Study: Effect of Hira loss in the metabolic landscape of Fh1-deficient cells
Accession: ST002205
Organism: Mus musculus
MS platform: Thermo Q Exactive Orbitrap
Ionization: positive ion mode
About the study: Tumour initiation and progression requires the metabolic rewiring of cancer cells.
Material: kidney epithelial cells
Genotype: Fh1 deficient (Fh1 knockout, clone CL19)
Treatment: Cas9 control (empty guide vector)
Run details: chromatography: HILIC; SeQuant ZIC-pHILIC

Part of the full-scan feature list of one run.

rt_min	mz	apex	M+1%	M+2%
16.80	780.801	1.1e6	-	-
16.80	696.819	1.0e6	-	-
16.80	705.838	7.1e5	-	-
16.80	791.793	7.1e5	-	-
16.80	147.998	6.4e5	-	-
16.80	601.846	6.2e5	-	-
16.80	186.957	6.0e5	-	-
16.80	831.811	5.1e5	-	-
16.80	590.855	5.1e5	-	-
16.80	541.819	4.7e5	-	-
16.80	663.846	4.6e5	-	-
16.80	801.312	4.5e5	112	-
16.80	656.802	4.4e5	-	-
16.80	728.321	4.2e5	-	-
16.80	771.781	4.0e5	-	-
16.80	770.313	3.9e5	-	-
16.80	843.303	3.8e5	74	-
16.80	248.931	3.7e5	-	-
16.80	729.792	3.7e5	-	-
16.80	539.847	3.7e5	-	-
16.80	79.724	3.5e5	-	-
16.80	136.087	3.4e5	-	-
16.80	70.315	2.8e5	-	-
16.80	696.850	2.8e5	-	-
16.80	74.228	2.4e5	-	-
16.82	398.885	1.5e6	-	-
16.82	309.203	1.5e6	-	-
16.82	102.974	1.3e6	-	-
16.82	727.820	1.3e6	-	-
16.82	769.811	1.3e6	-	-
16.82	674.838	1.2e6	-	-
16.82	685.829	1.1e6	12	-
16.82	864.784	1.0e6	-	-
16.82	764.738	1.0e6	-	-
16.82	185.115	9.8e5	-	-
16.82	104.008	9.7e5	-	-
16.82	350.986	7.2e5	-	-
16.82	665.819	7.2e5	-	-
16.82	612.837	6.1e5	-	-
16.82	623.828	5.2e5	-	-
16.82	634.820	4.4e5	-	-
16.82	759.321	3.8e5	-	-
16.82	781.303	3.8e5	-	-
16.82	873.802	3.4e5	-	-
16.82	855.765	3.0e5	-	-
16.82	866.728	3.0e5	-	-
16.82	824.764	2.4e5	-	-
16.82	870.708	2.4e5	-	-
16.82	528.855	2.4e5	-	-
16.82	554.813	2.0e5	-	-
16.84	354.895	2.1e6	-	-
16.84	760.793	1.5e6	-	-
16.84	169.980	1.3e6	-	-
16.84	742.756	9.2e5	-	-
16.84	464.856	6.7e5	-	-
16.84	826.738	6.2e5	-	-
16.84	854.294	4.3e5	-	-
16.84	687.801	4.3e5	-	-
16.84	802.781	4.3e5	-	-
16.84	214.028	4.3e5	-	-
16.84	813.774	4.2e5	-	-
16.84	645.810	3.7e5	-	-
16.84	605.792	3.5e5	-	-
16.84	718.801	3.4e5	-	-
16.84	442.875	3.1e5	-	-
16.84	317.916	2.9e5	-	-
16.84	87.977	2.9e5	-	-
16.84	316.920	2.4e5	-	-
16.86	319.903	1.5e6	-	-
16.86	403.885	9.8e5	-	-
16.86	698.765	7.9e5	-	-
16.86	895.784	7.4e5	-	-
16.86	234.927	6.3e5	-	-
16.86	695.850	5.9e5	-	-
16.86	550.837	3.4e5	-	-
16.86	236.933	2.9e5	-	-
16.86	302.905	2.8e5	-	-
16.86	85.219	2.6e5	-	-
16.86	504.849	2.5e5	-	-
16.86	594.833	2.3e5	-	-
16.88	735.806	3.1e5	-	-
16.88	561.828	2.9e5	-	-
16.88	142.967	2.9e5	-	-
16.88	693.814	2.2e5	-	-
16.90	777.798	3.2e5	-	-
16.90	798.748	2.9e5	-	-
16.90	819.789	2.5e5	-	-
16.90	780.715	2.4e5	-	-
16.90	682.824	2.3e5	-	-
16.90	140.971	2.2e5	-	-
16.92	568.784	1.3e6	-	-
16.92	732.802	1.0e6	-	-
16.92	608.802	8.4e5	-	-
16.92	546.802	7.5e5	-	-
16.92	692.784	6.4e5	-	-
16.92	754.784	6.1e5	-	-
16.92	816.785	5.9e5	-	-
16.92	608.776	5.6e5	-	-
16.92	652.766	5.0e5	-	-
16.92	794.803	4.4e5	-	-
16.92	838.766	3.8e5	-	-
16.92	714.766	3.8e5	-	-
16.92	776.765	2.8e5	-	-
16.92	464.818	2.4e5	-	-
16.93	462.820	2.2e6	-	-
16.93	564.839	1.9e6	9	10
16.93	502.838	1.9e6	-	-
16.93	648.821	1.8e6	-	-
16.93	502.812	1.2e6	-	-
16.93	586.820	1.2e6	-	-
16.93	524.820	1.1e6	-	-
16.93	670.802	1.0e6	-	-
16.93	330.876	1.0e6	-	-
16.93	626.838	7.8e5	-	-
16.93	710.820	7.4e5	-	-
16.93	436.841	7.2e5	-	-
16.93	630.784	5.9e5	-	-
16.93	374.866	5.4e5	-	-
16.93	674.748	3.8e5	-	-
16.93	736.748	2.3e5	-	-
16.95	440.838	1.9e6	-	-
16.95	228.007	1.4e6	-	-
16.95	584.758	6.2e5	-	-
16.95	748.776	6.1e5	-	-
16.95	540.794	5.4e5	-	-
16.95	646.758	3.6e5	-	-
16.95	708.757	3.6e5	-	-
16.95	562.776	3.5e5	-	-
16.95	832.758	3.4e5	-	-
16.95	84.081	2.2e5	-	-
16.95	270.900	2.2e5	-	-
16.95	854.739	2.1e5	-	-
16.95	452.815	2.0e5	-	-
16.95	690.721	1.9e5	-	-
16.97	228.910	2.1e6	-	-
16.97	412.822	1.6e6	-	-
16.97	496.830	1.4e6	-	-
16.97	558.831	1.4e6	-	-
16.97	580.812	1.1e6	-	-
16.97	478.794	1.1e6	-	-
16.97	518.812	9.8e5	-	-
16.97	456.812	9.6e5	-	-
16.97	664.794	8.0e5	-	-
16.97	602.794	7.5e5	-	-
16.97	458.874	6.4e5	-	-
16.97	374.892	6.2e5	-	-
16.97	686.777	5.5e5	-	-
16.97	518.786	5.5e5	-	-
16.97	642.812	4.7e5	-	-
16.97	726.794	4.6e5	-	-
16.97	352.845	4.4e5	-	-
16.97	624.776	4.1e5	-	-
16.97	770.758	3.8e5	-	-
16.97	702.750	2.9e5	-	-
16.97	346.850	2.9e5	-	-
16.97	314.890	2.8e5	-	-
16.97	414.820	2.7e5	-	-
16.97	498.828	2.7e5	-	-
16.97	242.878	2.7e5	-	-
16.97	560.830	2.3e5	-	-
16.97	810.776	2.0e5	-	-
16.99	328.866	2.1e6	-	-
16.99	412.848	1.7e6	-	-
16.99	434.830	1.4e6	-	-
16.99	428.796	7.8e5	-	-
16.99	122.945	6.7e5	-	-
16.99	494.768	5.2e5	-	-
16.99	680.768	4.7e5	-	-
16.99	474.848	4.5e5	-	-
16.99	472.786	4.4e5	-	-
16.99	534.786	4.0e5	-	-
16.99	618.768	3.5e5	-	-
16.99	374.827	3.5e5	-	-
16.99	330.864	3.3e5	-	-
16.99	390.866	3.2e5	-	-
16.99	764.749	2.6e5	-	-
16.99	414.845	2.5e5	-	-
16.99	79.990	2.5e5	-	-
16.99	658.786	2.1e5	-	-
16.99	556.768	2.1e5	-	-
16.99	185.954	2.1e5	-	-
16.99	436.827	2.0e5	-	-
16.99	742.769	2.0e5	-	-
16.99	786.731	1.9e5	-	-
17.01	322.832	1.5e6	-	-
17.01	284.876	1.0e6	-	-
17.01	80.954	9.6e5	-	-
17.01	244.883	9.0e5	-	-
17.01	388.803	8.6e5	-	-
17.01	428.822	7.7e5	-	-
17.01	574.804	6.4e5	-	-
17.01	512.804	6.1e5	-	-
17.01	596.786	5.5e5	-	-
17.01	144.922	5.2e5	-	-
17.01	240.886	5.0e5	-	-
17.01	450.804	4.7e5	-	-
17.01	98.984	3.3e5	-	-
17.01	182.949	2.7e5	-	-
17.01	324.830	2.7e5	-	-
17.01	590.778	2.4e5	-	-
